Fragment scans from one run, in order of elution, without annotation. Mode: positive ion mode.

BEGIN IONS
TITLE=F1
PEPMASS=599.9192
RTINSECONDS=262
136.938 9
208.014 100
234.919 15
305.993 35
403.967 5
END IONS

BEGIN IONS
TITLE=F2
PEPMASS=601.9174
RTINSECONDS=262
136.939 10
138.936 7
176.880 2
208.014 100
210.015 46
234.915 11
236.914 14
305.986 29
307.985 27
334.889 3
403.967 3
405.975 6
END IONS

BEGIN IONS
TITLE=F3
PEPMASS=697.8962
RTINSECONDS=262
136.941 4
208.014 47
234.919 24
305.991 89
332.896 22
403.970 100
501.942 3
END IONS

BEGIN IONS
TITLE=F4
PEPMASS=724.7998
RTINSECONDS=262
136.938 3
234.919 27
332.896 100
430.873 10
528.849 4
END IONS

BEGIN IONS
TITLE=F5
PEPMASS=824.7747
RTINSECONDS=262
136.942 4
234.922 21
236.918 6
332.896 100
333.907 2
334.891 72
372.823 3
430.879 33
432.871 32
470.785 2
470.809 4
528.849 29
530.844 50
568.767 2
568.797 4
626.835 2
628.828 8
628.845 3
END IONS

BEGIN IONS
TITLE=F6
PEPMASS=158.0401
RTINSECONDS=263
40.963 100
END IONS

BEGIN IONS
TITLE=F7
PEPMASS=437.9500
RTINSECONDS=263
136.934 6
138.936 3
242.006 100
END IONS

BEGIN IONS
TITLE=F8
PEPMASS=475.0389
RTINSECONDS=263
208.016 100
END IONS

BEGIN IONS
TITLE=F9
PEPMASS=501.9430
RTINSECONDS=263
136.939 9
208.014 100
234.915 3
305.991 3
END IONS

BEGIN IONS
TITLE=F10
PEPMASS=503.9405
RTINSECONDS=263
136.939 14
138.936 8
176.876 4
208.014 100
210.017 59
236.909 4
305.986 3
307.975 3
END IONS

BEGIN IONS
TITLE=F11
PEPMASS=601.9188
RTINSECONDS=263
136.942 12
138.934 7
176.871 3
208.016 100
210.011 46
234.919 21
236.916 15
305.993 30
307.985 27
334.894 2
403.953 3
405.961 8
END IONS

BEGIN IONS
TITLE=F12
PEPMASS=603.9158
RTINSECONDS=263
136.936 8
138.939 10
178.878 8
208.010 100
209.012 8
210.017 82
210.863 6
211.010 6
212.005 10
234.911 12
236.918 32
238.914 10
238.934 6
305.986 24
306.001 14
307.985 48
309.991 22
405.986 10
END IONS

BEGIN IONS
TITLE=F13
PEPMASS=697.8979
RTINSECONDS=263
136.938 4
208.014 46
234.917 24
305.993 92
332.894 18
403.967 100
501.951 2
END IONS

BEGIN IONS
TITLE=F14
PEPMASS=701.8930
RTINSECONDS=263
176.878 5
208.010 41
210.007 39
212.011 7
234.913 17
236.912 45
238.899 5
238.919 11
305.988 42
307.993 100
309.979 20
332.901 8
334.894 46
336.885 10
403.981 22
405.961 92
407.965 52
503.933 5
END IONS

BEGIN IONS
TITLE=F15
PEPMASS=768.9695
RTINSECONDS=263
176.876 3
178.882 2
208.014 33
234.922 4
234.930 3
305.993 42
332.899 9
374.820 4
377.065 55
402.717 2
403.964 92
474.818 3
475.039 100
501.942 6
573.024 16
670.957 2
670.994 2
671.019 4
END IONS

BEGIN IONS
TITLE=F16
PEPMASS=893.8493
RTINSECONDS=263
136.938 3
208.018 9
234.919 7
305.988 17
332.891 39
403.970 100
430.862 12
430.902 4
475.036 4
501.945 57
528.858 28
598.053 3
599.927 90
626.810 4
697.855 6
697.885 16
697.911 27
697.944 8
END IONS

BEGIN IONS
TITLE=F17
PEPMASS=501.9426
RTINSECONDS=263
136.937 9
208.013 100
234.919 4
305.991 3
END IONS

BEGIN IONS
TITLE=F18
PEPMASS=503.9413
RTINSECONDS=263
94.930 2
136.939 14
138.936 5
176.876 5
208.013 100
209.024 3
210.008 70
234.921 3
236.924 4
305.993 3
307.980 4
END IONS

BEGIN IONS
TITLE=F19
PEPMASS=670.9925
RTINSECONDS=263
208.011 100
234.921 5
305.988 48
377.062 54
403.969 9
475.041 11
END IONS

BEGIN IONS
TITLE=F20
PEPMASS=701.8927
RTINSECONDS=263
138.936 7
176.874 9
178.870 6
208.016 66
210.011 57
234.923 17
236.913 50
238.921 11
305.991 61
307.982 100
309.976 39
332.898 10
334.891 26
336.884 26
403.967 38
404.967 6
405.963 96
407.964 62
END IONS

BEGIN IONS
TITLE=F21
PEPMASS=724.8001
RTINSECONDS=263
136.939 4
234.917 36
332.893 100
430.867 15
528.838 7
END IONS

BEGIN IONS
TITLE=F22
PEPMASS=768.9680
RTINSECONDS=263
208.016 35
234.917 5
305.993 47
332.896 6
377.062 54
403.964 71
475.038 100
501.932 4
573.027 11
END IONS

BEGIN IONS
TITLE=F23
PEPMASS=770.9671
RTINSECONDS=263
208.011 56
210.013 31
236.911 7
305.986 50
307.987 54
332.883 7
334.899 7
377.065 67
378.064 7
379.060 45
403.967 70
405.966 85
475.038 62
476.034 11
477.022 100
503.945 11
573.014 9
575.020 26
END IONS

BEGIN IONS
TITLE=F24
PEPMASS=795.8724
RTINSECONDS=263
208.013 17
234.919 10
305.996 23
332.898 34
403.961 100
430.870 6
501.941 34
528.845 5
528.871 4
599.920 29
END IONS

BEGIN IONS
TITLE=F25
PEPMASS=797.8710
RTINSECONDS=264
176.872 14
208.020 20
234.917 19
236.918 14
305.981 43
307.990 26
332.906 28
334.894 54
403.967 100
405.955 95
432.864 15
443.883 14
501.941 33
503.923 46
541.886 17
599.909 18
599.930 18
601.914 44
END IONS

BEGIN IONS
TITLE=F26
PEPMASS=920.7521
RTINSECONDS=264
136.936 3
234.915 8
332.896 39
430.861 32
528.845 100
626.820 35
724.807 2
END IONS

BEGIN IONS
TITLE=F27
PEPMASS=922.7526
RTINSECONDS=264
136.937 5
234.898 5
234.915 9
234.930 7
236.916 7
332.888 77
334.888 55
430.855 25
432.859 29
528.842 87
529.866 7
530.837 100
568.776 7
568.796 12
626.802 40
628.809 52
666.756 12
666.788 7
END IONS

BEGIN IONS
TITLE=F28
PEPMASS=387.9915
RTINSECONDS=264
58.064 19
58.071 9
111.042 9
136.934 19
192.026 9
208.013 100
END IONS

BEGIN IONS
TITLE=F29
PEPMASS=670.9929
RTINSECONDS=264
208.013 100
234.915 7
305.991 52
377.060 47
403.975 11
475.044 11
END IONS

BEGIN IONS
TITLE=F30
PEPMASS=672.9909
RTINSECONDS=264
136.939 4
176.874 6
208.013 100
209.016 4
210.011 38
234.917 6
236.907 3
281.010 2
305.993 28
307.990 29
361.945 2
377.070 38
378.067 3
379.054 34
403.964 7
405.974 10
475.051 8
477.037 12
END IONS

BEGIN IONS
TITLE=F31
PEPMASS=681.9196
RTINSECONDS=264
136.936 16
176.869 5
208.013 100
218.944 27
234.898 5
234.919 22
243.989 5
290.011 16
290.028 34
305.998 54
314.792 5
316.779 11
316.917 16
332.898 16
388.003 86
403.941 11
403.961 32
485.948 11
END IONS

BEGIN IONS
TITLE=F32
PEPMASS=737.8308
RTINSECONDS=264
176.867 88
208.003 6
242.002 6
305.978 6
332.875 6
345.930 12
372.828 61
441.919 12
441.946 6
443.912 100
470.794 6
481.883 6
541.856 19
541.883 31
541.909 12
END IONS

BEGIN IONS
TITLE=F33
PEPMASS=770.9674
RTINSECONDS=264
208.013 53
210.008 16
236.920 8
305.986 74
307.985 45
332.893 11
334.886 6
377.070 57
379.065 53
403.967 91
404.950 6
405.957 90
475.035 74
477.046 100
503.936 6
573.017 8
575.007 31
672.978 6
END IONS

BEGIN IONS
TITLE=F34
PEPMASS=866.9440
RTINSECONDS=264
208.011 17
210.004 4
234.906 6
234.932 4
305.988 27
332.883 10
377.057 13
403.969 76
405.966 4
405.989 4
430.867 4
475.035 100
501.941 24
573.024 70
599.913 28
671.000 61
768.928 6
768.979 13
END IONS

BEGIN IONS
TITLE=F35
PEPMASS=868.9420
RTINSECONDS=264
208.013 41
305.983 33
377.057 33
403.967 90
405.966 78
443.895 33
475.032 100
477.019 91
501.932 26
503.927 26
573.017 41
573.051 26
575.013 66
601.914 56
612.945 26
612.965 43
670.997 56
672.978 89
END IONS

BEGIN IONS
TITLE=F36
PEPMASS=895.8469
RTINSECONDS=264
332.880 23
332.898 36
334.886 28
334.901 34
403.975 100
405.960 76
430.858 18
430.879 23
432.862 23
501.944 31
503.949 57
528.835 18
530.837 26
530.860 26
599.909 59
601.921 100
639.851 32
699.897 40
END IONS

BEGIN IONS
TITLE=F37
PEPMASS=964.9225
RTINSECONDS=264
208.013 6
305.973 4
305.993 6
306.005 4
332.893 6
377.073 8
403.975 37
430.867 4
475.051 37
501.944 21
528.835 6
573.000 38
599.913 57
671.004 100
697.862 8
697.906 10
697.936 6
768.975 45
END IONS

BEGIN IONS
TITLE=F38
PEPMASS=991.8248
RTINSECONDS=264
208.011 4
234.911 4
305.981 8
332.896 11
403.961 26
430.858 8
501.944 35
501.963 11
528.825 19
528.854 22
599.920 100
626.823 29
626.855 11
671.022 8
697.821 8
697.906 85
795.899 8
795.931 8
END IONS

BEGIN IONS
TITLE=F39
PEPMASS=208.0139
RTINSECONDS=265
40.306 100
40.372 100
40.615 100
END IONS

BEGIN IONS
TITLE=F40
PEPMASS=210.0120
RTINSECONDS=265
40.841 2
40.961 100
END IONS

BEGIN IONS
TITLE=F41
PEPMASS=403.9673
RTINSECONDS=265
136.941 6
208.014 100
END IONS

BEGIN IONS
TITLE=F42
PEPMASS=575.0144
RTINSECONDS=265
94.934 5
136.939 2
138.938 2
176.878 17
208.018 100
209.006 3
209.014 3
210.017 66
234.902 2
236.920 2
263.974 6
264.002 3
281.008 2
305.996 7
307.990 10
377.063 11
377.101 3
379.082 11
END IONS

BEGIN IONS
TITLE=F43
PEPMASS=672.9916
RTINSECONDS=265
94.928 3
176.871 14
208.014 100
209.012 3
210.011 44
234.911 4
236.909 4
263.977 4
305.998 28
307.990 32
361.950 4
377.060 37
379.065 42
403.956 5
405.958 11
433.020 5
475.036 8
477.028 14
END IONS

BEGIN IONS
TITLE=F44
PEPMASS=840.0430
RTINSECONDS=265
208.010 17
305.988 14
377.063 47
403.970 27
475.045 100
546.118 43
573.011 19
644.082 15
670.975 7
671.034 2
742.074 9
END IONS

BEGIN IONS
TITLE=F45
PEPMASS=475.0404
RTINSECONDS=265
208.012 100
END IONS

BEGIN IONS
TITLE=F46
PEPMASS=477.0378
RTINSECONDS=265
40.963 2
94.932 15
176.878 5
208.014 100
209.014 3
210.009 79
263.981 3
END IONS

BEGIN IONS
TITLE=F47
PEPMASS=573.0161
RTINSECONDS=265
208.016 100
305.986 11
377.063 17
END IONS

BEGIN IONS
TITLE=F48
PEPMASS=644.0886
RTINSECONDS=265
208.016 100
305.993 8
377.063 64
475.036 2
475.054 3
546.108 4
END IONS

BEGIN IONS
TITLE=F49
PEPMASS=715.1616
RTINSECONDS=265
208.014 69
377.068 100
546.114 30
END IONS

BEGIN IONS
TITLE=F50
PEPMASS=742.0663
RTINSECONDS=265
208.010 66
305.991 30
375.915 2
377.065 100
403.973 7
475.042 37
546.111 29
572.994 2
644.067 2
END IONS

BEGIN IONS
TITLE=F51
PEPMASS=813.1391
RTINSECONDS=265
208.012 39
305.981 6
377.063 100
475.036 25
546.114 86
644.050 2
644.075 3
715.156 4
715.201 2
END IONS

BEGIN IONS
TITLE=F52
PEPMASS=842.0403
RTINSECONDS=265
176.876 12
208.006 17
208.024 12
210.013 12
305.988 21
377.065 46
379.063 34
379.084 16
403.967 38
405.963 32
433.020 12
475.051 77
476.053 12
477.035 100
546.124 82
548.123 64
575.004 25
646.091 29
END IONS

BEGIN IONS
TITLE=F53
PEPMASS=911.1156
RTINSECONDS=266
208.016 16
305.976 5
377.071 33
403.970 7
475.036 63
544.392 2
544.415 3
546.118 100
572.950 2
573.014 10
573.051 4
644.100 35
715.152 19
741.951 2
741.997 3
742.059 27
813.146 27
911.103 3
END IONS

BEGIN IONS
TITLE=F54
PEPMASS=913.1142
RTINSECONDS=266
377.054 47
379.065 51
433.029 39
475.039 76
477.019 78
546.111 100
548.100 83
602.080 36
644.092 36
646.066 66
684.015 35
700.039 42
700.076 40
717.179 46
744.054 65
771.104 38
771.143 38
815.126 74
END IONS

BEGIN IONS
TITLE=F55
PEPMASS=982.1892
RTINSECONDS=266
208.016 4
377.068 19
475.048 18
546.111 100
644.089 24
715.167 52
813.142 55
884.213 39
982.186 16
END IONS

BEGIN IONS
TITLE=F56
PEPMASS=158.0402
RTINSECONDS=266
40.963 100
43.353 3
72.078 3
114.052 6
END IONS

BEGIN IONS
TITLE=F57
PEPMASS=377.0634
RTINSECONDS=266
156.042 4
208.014 100
END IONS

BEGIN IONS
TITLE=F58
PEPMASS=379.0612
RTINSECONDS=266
40.962 34
208.012 77
209.008 4
210.015 100
END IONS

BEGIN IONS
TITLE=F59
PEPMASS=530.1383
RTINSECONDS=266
192.036 14
208.016 100
361.084 5
END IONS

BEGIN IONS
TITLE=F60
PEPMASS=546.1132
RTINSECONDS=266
208.012 100
377.068 3
END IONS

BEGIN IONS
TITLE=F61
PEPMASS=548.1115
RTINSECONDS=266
208.012 100
209.020 6
210.011 82
379.068 4
END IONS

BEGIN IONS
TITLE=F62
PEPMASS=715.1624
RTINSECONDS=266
208.014 91
377.060 100
546.108 29
END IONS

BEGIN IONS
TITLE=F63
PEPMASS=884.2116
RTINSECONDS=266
208.012 13
377.068 45
546.121 100
715.163 21
END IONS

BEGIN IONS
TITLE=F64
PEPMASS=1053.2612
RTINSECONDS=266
208.012 3
377.082 6
546.101 41
715.148 46
884.205 100
1053.256 35
END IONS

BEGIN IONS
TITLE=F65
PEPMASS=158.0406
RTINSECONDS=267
40.963 100
41.042 2
44.046 2
56.047 2
57.059 2
69.070 7
72.077 2
86.095 7
114.051 7
END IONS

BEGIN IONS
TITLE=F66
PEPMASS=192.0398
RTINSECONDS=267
76.020 100
END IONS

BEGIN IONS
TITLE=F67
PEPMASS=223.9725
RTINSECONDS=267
57.069 50
90.056 50
140.061 100
END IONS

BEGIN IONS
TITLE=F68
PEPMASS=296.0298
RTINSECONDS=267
221.965 100
END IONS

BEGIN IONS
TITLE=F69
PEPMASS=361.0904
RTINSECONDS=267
94.925 17
98.972 9
136.944 9
156.046 9
170.038 9
170.049 26
192.048 42
208.012 100
301.136 9
END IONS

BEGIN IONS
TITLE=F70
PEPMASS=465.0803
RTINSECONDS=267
165.967 8
208.014 27
223.971 2
278.017 4
280.050 2
296.022 100
END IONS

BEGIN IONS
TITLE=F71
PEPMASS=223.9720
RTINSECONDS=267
85.037 100
96.042 33
140.060 33
END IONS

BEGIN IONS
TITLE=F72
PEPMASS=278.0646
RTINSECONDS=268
59.062 100
END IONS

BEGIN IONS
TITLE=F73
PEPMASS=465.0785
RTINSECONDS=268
165.965 6
208.013 21
223.964 5
244.089 5
278.014 3
296.032 100
END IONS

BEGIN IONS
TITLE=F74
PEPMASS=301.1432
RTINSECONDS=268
56.966 40
124.039 60
140.045 40
153.017 20
153.027 60
170.045 100
END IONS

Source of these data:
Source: Homo sapiens
MS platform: ABI Sciex 6600 TripleTOF
Genotype: wild type
Strain: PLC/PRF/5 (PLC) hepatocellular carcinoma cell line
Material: Cultured cells
Run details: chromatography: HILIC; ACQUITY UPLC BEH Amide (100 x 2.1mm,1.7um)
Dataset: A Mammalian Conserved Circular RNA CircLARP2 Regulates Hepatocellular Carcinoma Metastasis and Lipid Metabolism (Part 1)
